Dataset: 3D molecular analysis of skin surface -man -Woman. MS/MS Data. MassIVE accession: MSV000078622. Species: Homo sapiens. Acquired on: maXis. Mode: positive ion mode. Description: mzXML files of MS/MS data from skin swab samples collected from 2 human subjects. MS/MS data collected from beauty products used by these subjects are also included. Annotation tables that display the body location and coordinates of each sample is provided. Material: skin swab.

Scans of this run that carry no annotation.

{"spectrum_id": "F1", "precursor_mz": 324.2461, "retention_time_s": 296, "mzs": [322.0593, 290.1784, 93.0169, 309.2028, 285.2797, 295.8682, 204.9933, 106.0439, 214.9573, 272.1290, 227.2832], "intensities": [999, 856, 749, 749, 731, 696, 678, 642, 481, 410, 107]}

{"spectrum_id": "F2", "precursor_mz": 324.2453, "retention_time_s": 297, "mzs": [285.2780, 170.9948, 242.0908, 310.2149, 219.2034, 231.0947, 271.1841, 267.2749, 137.0593, 150.0357, 318.2201, 287.1652, 303.2953, 277.2187, 209.9731, 321.1346, 229.1608], "intensities": [999, 763, 721, 708, 666, 639, 610, 583, 569, 569, 500, 444, 430, 375, 319, 291, 69]}

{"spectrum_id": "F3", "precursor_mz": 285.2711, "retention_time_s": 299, "mzs": [251.0322, 256.1446, 283.1505, 274.1685, 215.1675, 247.0901, 267.1515, 283.1089, 228.2324, 223.1166], "intensities": [999, 999, 999, 880, 779, 779, 660, 626, 609, 457]}

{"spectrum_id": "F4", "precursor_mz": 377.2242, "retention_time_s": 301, "mzs": [377.2213, 191.1244, 343.1057, 245.1603, 224.8830, 181.0201, 375.2397, 339.2089, 375.2082, 343.2053, 357.1982, 189.1347, 226.0725, 205.1273, 344.2754, 163.0319, 338.2491, 375.1626, 211.0734, 359.2211, 267.1546, 283.0284], "intensities": [999, 718, 592, 553, 437, 427, 427, 398, 398, 388, 388, 359, 359, 349, 349, 330, 330, 330, 320, 320, 301, 291]}

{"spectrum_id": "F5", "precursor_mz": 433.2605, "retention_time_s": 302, "mzs": [365.2737, 430.8151, 240.2331, 413.3028, 270.1721, 366.2834, 359.0775, 414.9838, 365.3428, 431.0713, 391.1466, 431.1870, 323.3103, 260.9994, 261.2632, 377.2276, 365.8185], "intensities": [999, 490, 440, 400, 390, 380, 350, 340, 320, 320, 310, 300, 180, 140, 140, 140, 120]}

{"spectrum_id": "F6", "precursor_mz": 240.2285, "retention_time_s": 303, "mzs": [133.0417, 107.0794, 159.8706, 211.9331, 237.9282, 124.1458, 158.9684, 205.0132, 167.0951, 172.9132, 222.2700, 166.8199, 222.8282, 107.8532, 191.1189], "intensities": [999, 939, 919, 919, 899, 879, 859, 719, 699, 699, 420, 340, 300, 260, 180]}

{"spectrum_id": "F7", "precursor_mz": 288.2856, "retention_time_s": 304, "mzs": [288.2879, 241.2328, 193.0804, 272.2539, 223.9142, 286.2998, 81.9423, 282.8076, 285.9526, 240.2304, 242.2429, 106.0785, 135.1183, 149.0380, 254.2525, 245.1604, 107.0898, 257.2767, 271.1847, 136.0686, 151.0029, 139.9405], "intensities": [999, 92, 79, 79, 75, 74, 69, 69, 69, 67, 67, 66, 64, 64, 64, 59, 57, 56, 52, 51, 38, 25]}

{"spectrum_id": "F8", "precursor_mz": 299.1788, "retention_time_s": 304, "mzs": [297.2428, 297.1776, 258.2546, 265.1351, 137.1293, 225.1877, 201.7887, 240.2242], "intensities": [999, 956, 934, 825, 804, 804, 760, 304]}

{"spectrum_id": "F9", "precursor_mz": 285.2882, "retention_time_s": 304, "mzs": [240.2338, 285.2902, 241.2274, 261.0866, 143.1038, 207.0389, 132.9959, 204.1479, 149.0963, 283.1491, 106.0911, 124.0815, 159.1141, 260.7876, 264.0699, 175.1030, 283.2094, 152.9511], "intensities": [999, 916, 645, 500, 479, 458, 427, 385, 375, 375, 364, 364, 343, 312, 302, 270, 270, 229]}

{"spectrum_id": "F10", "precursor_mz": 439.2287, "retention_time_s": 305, "mzs": [439.2241, 334.2965, 336.2755, 326.9031, 437.2720, 386.1718, 436.2779, 400.1618, 422.7075, 192.0778, 283.1659, 408.3937, 187.1228, 264.0732, 421.3541, 267.1255, 273.0361], "intensities": [999, 565, 471, 443, 377, 358, 320, 311, 311, 302, 292, 283, 264, 264, 207, 113, 47]}

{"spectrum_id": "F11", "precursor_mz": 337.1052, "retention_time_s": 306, "mzs": [337.1056, 143.1061, 309.9521, 321.3238, 204.0312, 317.2090, 241.7689, 333.9543, 199.2407, 335.2103, 291.1896, 272.9142, 225.1099, 317.2480, 279.1275, 335.1848, 178.0358], "intensities": [999, 113, 113, 113, 103, 101, 98, 96, 93, 93, 86, 84, 79, 74, 62, 49, 12]}

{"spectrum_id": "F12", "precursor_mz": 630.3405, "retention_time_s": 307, "mzs": [630.3475, 619.6291, 623.6885, 628.8062, 365.1375, 610.2711, 221.1438, 158.9709, 337.1005, 438.2544, 399.0712, 609.8286, 627.9008, 345.1695, 385.1316, 587.1922, 627.8359, 316.0261, 401.2371, 171.1353, 608.3697, 568.3052], "intensities": [999, 490, 406, 387, 354, 329, 316, 284, 277, 271, 264, 258, 251, 239, 226, 219, 219, 213, 213, 200, 200, 193]}

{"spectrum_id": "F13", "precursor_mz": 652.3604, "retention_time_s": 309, "mzs": [652.3600, 337.1002, 649.0272, 649.8805, 586.3126, 269.1392, 387.6979, 485.5142, 636.2016, 573.1643, 650.3982, 263.1484, 327.2013, 276.1887, 309.1568, 526.8145, 571.5548, 649.3485, 249.1432, 587.3171, 648.7838, 650.3784], "intensities": [999, 275, 200, 194, 191, 181, 181, 181, 168, 165, 162, 158, 158, 155, 142, 142, 142, 136, 133, 129, 126, 123]}

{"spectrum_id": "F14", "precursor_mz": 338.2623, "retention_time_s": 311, "mzs": [111.8500, 292.1516, 116.0653, 136.9731, 218.1969, 301.1812, 145.8093, 183.1391, 89.9331, 192.1687, 251.0983, 241.2648, 79.0654, 183.0394, 328.9580, 241.9082, 305.1214, 257.8419, 336.2217, 319.3005, 279.9295], "intensities": [999, 794, 576, 550, 512, 487, 474, 461, 423, 423, 423, 410, 397, 397, 384, 371, 371, 358, 333, 320, 256]}

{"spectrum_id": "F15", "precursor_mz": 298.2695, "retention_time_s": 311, "mzs": [281.2648, 280.2598, 250.2444, 263.2586, 239.2379, 279.2373, 229.2197, 278.2555, 161.9738, 254.2526, 241.2431, 252.0643, 262.0393, 262.2552, 268.2553, 197.1924, 260.2477, 282.9781, 280.8961, 280.3326], "intensities": [999, 699, 468, 325, 312, 275, 250, 250, 244, 237, 225, 225, 219, 219, 219, 206, 187, 156, 94, 87]}

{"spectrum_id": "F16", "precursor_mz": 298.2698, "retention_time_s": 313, "mzs": [280.2615, 257.2482, 212.0403, 228.0490, 167.0976, 268.2651, 276.2552, 260.2381, 259.0098, 250.2571, 229.0720, 260.8967, 278.2503, 251.2592, 281.2564, 123.1189, 262.2552, 258.2480, 172.8425, 279.3404, 280.7493, 123.0637], "intensities": [999, 500, 354, 290, 258, 242, 236, 231, 226, 210, 199, 199, 188, 183, 183, 172, 172, 166, 161, 156, 86, 64]}

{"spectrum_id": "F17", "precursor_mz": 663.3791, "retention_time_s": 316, "mzs": [663.3841, 630.8403, 479.9478, 525.2949, 659.8323, 621.3694, 230.9344, 127.0813, 522.8116, 338.8752, 340.8751, 469.5356, 660.9832, 544.2946, 199.0975, 660.9078, 610.3547, 649.1039, 366.1347, 660.3279, 109.1032, 217.1074], "intensities": [999, 559, 433, 393, 380, 353, 333, 326, 326, 306, 306, 306, 306, 293, 286, 286, 280, 280, 273, 273, 266, 266]}

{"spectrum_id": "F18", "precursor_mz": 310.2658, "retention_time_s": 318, "mzs": [217.2336, 238.1248, 183.9913, 209.1290, 225.1070, 308.1572, 255.1167, 137.9883], "intensities": [999, 892, 874, 856, 731, 571, 446, 196]}

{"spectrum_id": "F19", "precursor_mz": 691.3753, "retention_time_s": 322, "mzs": [281.0192, 365.1411, 227.0159, 656.6964, 682.1501, 547.3166, 548.2996, 566.9344, 562.3326, 689.3481, 479.2414, 295.1186, 616.7980, 439.9683, 404.2285, 285.1415, 658.7791, 400.9299, 449.2431, 663.2361, 270.1917, 689.4108], "intensities": [999, 958, 937, 895, 833, 812, 812, 791, 770, 750, 729, 708, 708, 687, 666, 645, 645, 625, 625, 625, 604, 604]}

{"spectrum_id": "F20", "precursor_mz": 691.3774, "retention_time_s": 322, "mzs": [691.3849, 673.9409, 323.1207, 662.2371, 269.8385, 504.5155, 658.8865, 674.3957, 688.3661, 331.1628, 599.4626, 365.1488, 518.1072, 175.0421, 687.9171, 228.1089, 553.5881, 357.1302, 646.8388, 366.1459, 451.2704, 610.0447], "intensities": [999, 76, 68, 66, 61, 56, 56, 56, 56, 55, 55, 53, 53, 52, 52, 51, 51, 50, 49, 48, 48, 48]}

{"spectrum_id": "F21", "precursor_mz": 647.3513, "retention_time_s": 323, "mzs": [468.3328, 345.2693, 263.1195, 369.1570, 410.7616, 197.1167, 214.1932, 503.2556, 504.2876, 167.8548, 363.0372, 581.8651, 315.1067, 435.2676, 135.0765, 259.0769, 300.0663, 305.2881, 598.1670, 616.9465, 497.2991, 638.6642], "intensities": [999, 821, 789, 789, 757, 661, 644, 628, 628, 612, 612, 612, 596, 596, 580, 580, 580, 580, 564, 564, 548, 548]}

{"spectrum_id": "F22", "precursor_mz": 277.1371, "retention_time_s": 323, "mzs": [277.1411, 249.0836, 134.0237, 235.1241, 193.9772, 264.1051, 111.1018, 238.7362, 157.0194, 227.2530, 232.9349, 236.1293], "intensities": [999, 171, 164, 158, 143, 140, 136, 136, 127, 102, 59, 53]}

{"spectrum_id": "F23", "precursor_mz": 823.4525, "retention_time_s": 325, "mzs": [823.4648, 265.1577, 208.2577, 737.4586, 411.2341, 351.1750, 430.2455, 357.2020, 614.9119, 776.5390, 641.0261, 760.5047, 621.0621, 681.3870, 821.4586, 269.1689, 679.3178, 304.1245, 412.1912, 581.2416, 659.3725, 494.5249], "intensities": [999, 205, 182, 182, 165, 158, 141, 138, 138, 138, 131, 124, 121, 121, 121, 118, 118, 114, 111, 111, 111, 104]}

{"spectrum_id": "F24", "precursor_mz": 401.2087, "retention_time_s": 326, "mzs": [401.2137, 95.0900, 399.2702, 171.1354, 280.1627, 270.2345, 198.1158, 345.0033, 355.1998, 234.8650, 363.1854, 209.0829, 356.0105, 365.1377, 399.4929, 183.9075, 276.0700, 399.1827, 305.1667, 397.8199, 291.0810, 383.2584], "intensities": [999, 254, 247, 198, 195, 187, 165, 150, 150, 146, 142, 138, 135, 135, 135, 131, 127, 123, 112, 109, 94, 94]}

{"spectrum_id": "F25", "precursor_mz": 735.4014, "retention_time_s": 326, "mzs": [735.4094, 97.0623, 330.1606, 615.3216, 689.8820, 198.0009, 478.8193, 733.4053, 437.2052, 522.7890, 644.2199, 353.1396, 582.7205, 614.8082, 706.2732, 370.3055, 437.1677, 731.4174, 534.3293, 560.1077, 317.1418, 677.2006], "intensities": [999, 256, 236, 220, 192, 188, 180, 180, 176, 176, 176, 172, 172, 172, 172, 168, 168, 168, 156, 156, 152, 152]}

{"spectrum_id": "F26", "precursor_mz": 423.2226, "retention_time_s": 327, "mzs": [423.2275, 420.7412, 112.0079, 171.1351, 311.1693, 295.1975, 412.2275, 143.8356, 161.8750, 421.2502, 217.1250, 310.1975, 412.7328, 164.0500, 412.2558, 391.2611, 355.2110, 341.2280, 309.1502, 313.2090, 410.9152, 420.2147], "intensities": [999, 211, 186, 186, 172, 168, 161, 158, 158, 150, 147, 147, 147, 140, 132, 122, 118, 115, 107, 107, 107, 104]}

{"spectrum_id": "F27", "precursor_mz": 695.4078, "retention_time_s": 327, "mzs": [695.4173, 652.3281, 166.8533, 340.8457, 196.0146, 226.9558, 551.3019, 648.4602, 692.3814, 649.3272, 693.3156, 641.4292, 519.8805, 693.4361, 545.3586, 691.3854, 366.1424, 551.2896, 553.2327, 693.3837, 677.3870, 232.1156], "intensities": [999, 275, 254, 224, 190, 165, 161, 161, 161, 157, 152, 148, 144, 144, 140, 131, 127, 127, 127, 127, 119, 110]}

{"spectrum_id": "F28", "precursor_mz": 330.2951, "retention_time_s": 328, "mzs": [294.2793, 295.2746, 264.2596, 123.0747, 303.2608, 96.0902, 154.0755, 233.1083, 227.8927, 292.2526, 159.0713, 191.1437, 296.3031, 132.9843, 163.1513, 198.1074, 237.1491, 113.1546, 119.0823, 293.2651, 109.0658, 312.2902], "intensities": [999, 236, 175, 146, 146, 144, 144, 135, 129, 127, 115, 110, 107, 104, 104, 104, 104, 101, 101, 101, 98, 98]}

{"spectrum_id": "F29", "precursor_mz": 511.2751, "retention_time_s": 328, "mzs": [511.2792, 171.1406, 500.2912, 501.2933, 445.2280, 416.2542, 313.1245, 508.2759, 414.7571, 501.4315, 356.9048, 437.2301, 395.9324, 237.1188, 509.7646, 444.8795, 508.8088, 365.1263, 133.0831, 265.1641, 309.2237, 391.1903], "intensities": [999, 195, 168, 157, 155, 149, 141, 130, 125, 125, 122, 122, 117, 114, 111, 109, 109, 106, 103, 103, 103, 100]}

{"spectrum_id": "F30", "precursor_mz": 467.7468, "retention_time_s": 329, "mzs": [133.0831, 464.7435, 325.0917, 342.6561, 466.0574, 135.0396, 285.1725, 263.2069, 241.0700, 427.1959, 395.1961, 461.9244, 465.2426, 207.0703, 444.8375, 284.1378, 172.1338, 227.1031, 444.1535, 177.1049, 444.2206, 154.9860], "intensities": [999, 960, 940, 920, 920, 881, 881, 862, 842, 823, 803, 803, 783, 764, 764, 744, 725, 705, 705, 666, 627, 607]}
